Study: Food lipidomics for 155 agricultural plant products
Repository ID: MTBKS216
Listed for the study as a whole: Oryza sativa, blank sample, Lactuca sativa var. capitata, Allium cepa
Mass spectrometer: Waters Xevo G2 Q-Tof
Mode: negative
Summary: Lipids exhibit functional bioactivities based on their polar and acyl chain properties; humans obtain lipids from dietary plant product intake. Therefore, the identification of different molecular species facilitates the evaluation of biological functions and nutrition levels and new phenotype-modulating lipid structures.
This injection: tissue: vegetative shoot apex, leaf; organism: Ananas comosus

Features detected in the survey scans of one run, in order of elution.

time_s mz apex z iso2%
347 485.282 3.5e2 - -
347 988.656 2.8e2 - -
348 1027.726 5.9e2 - -
348 860.620 2.5e2 - -
349 700.504 4.8e2 - -
349 1142.730 2.5e2 - -
349 1087.750 2.0e2 - -
349 322.712 6.4e2 - -
349 832.667 5.1e2 - -
349 669.452 4.4e2 - -
349 887.702 2.3e2 - -
349 1005.730 5.1e2 - -
349 1076.737 5.1e2 - -
349 809.617 2.3e2 - -
349 1098.729 2.2e2 - -
349 698.481 5.6e2 - -
349 1187.706 4.0e2 - -
349 759.586 3.9e2 - -
349 173.008 2.7e2 - -
349 1126.701 2.4e2 - -
350 1072.708 2.7e2 - -
350 743.584 8.1e2 - -
350 801.615 5.8e2 - -
350 195.811 3.6e2 - -
350 1194.729 3.1e2 - -
350 1096.734 8.1e2 1 -
350 134.034 2.0e2 - -
350 826.625 4.4e2 - -
350 855.569 4.3e2 1 -
350 1131.719 2.7e2 - -
350 804.574 2.2e2 - -
351 696.470 4.5e2 - -
351 602.516 3.8e2 - -
351 802.557 3.8e2 - -
351 881.648 1.9e2 - -
351 800.621 7.9e2 - -
351 123.053 3.4e2 - -
351 699.645 2.4e2 - -
352 781.612 6.9e2 - -
352 575.547 5.8e2 - -
353 698.631 6.6e2 - -
353 732.567 4.7e2 - -
353 766.673 4.7e2 - -
353 817.669 3.6e2 - -
353 840.642 3.2e2 - -
355 732.556 2.7e2 - -
355 1032.710 5.6e2 - -
355 563.422 5.5e2 - -
355 773.664 4.3e2 - -
355 845.616 4.3e2 - -
356 887.646 6.8e2 - -
356 672.478 5.6e2 - -
356 970.687 3.6e2 - -
356 909.696 8.5e2 - -
356 1013.667 6.9e2 - -
356 696.468 6.9e2 - -
356 916.682 6.0e2 - -
356 590.446 3.9e2 - -
356 950.661 3.1e2 - -
356 710.626 3.1e2 - -
356 986.726 3.1e2 - -
356 966.679 2.6e2 - -
357 874.630 7.3e2 - -
357 824.636 6.2e2 - -
357 698.484 4.6e2 - -
357 911.693 3.8e2 - -
357 107.026 1.9e2 - -
358 857.642 3.3e2 - -
358 672.468 7.0e2 - -
358 811.616 6.2e2 - -
358 320.716 5.1e2 - -
358 1030.757 3.9e2 - -
358 674.495 3.9e2 - -
359 875.630 6.7e2 - -
359 549.530 2.0e2 - -
360 978.751 7.7e2 1 106
360 191.021 4.8e2 - -
360 1053.773 4.6e2 - -
360 837.613 3.9e2 - -
360 115.002 3.8e2 - -
361 299.203 7.9e2 - -
361 1078.719 5.9e2 1 -
361 588.506 5.7e2 - -
361 921.707 3.9e2 - -
361 144.882 3.8e2 - -
361 697.476 7.8e2 - -
361 947.709 6.2e2 - -
361 1104.736 6.2e2 1 -
361 858.661 2.5e2 - -
361 1105.734 2.3e2 - -
362 799.617 4.5e2 1 -
362 835.629 5.3e2 1 -
362 927.560 4.6e2 - -
362 924.607 4.2e2 - -
362 926.548 4.1e2 - -
363 437.437 8.7e2 - -
363 142.883 4.4e2 - -
363 911.614 4.2e2 - -
363 674.482 3.6e2 - -
363 1499.106 3.2e2 - -
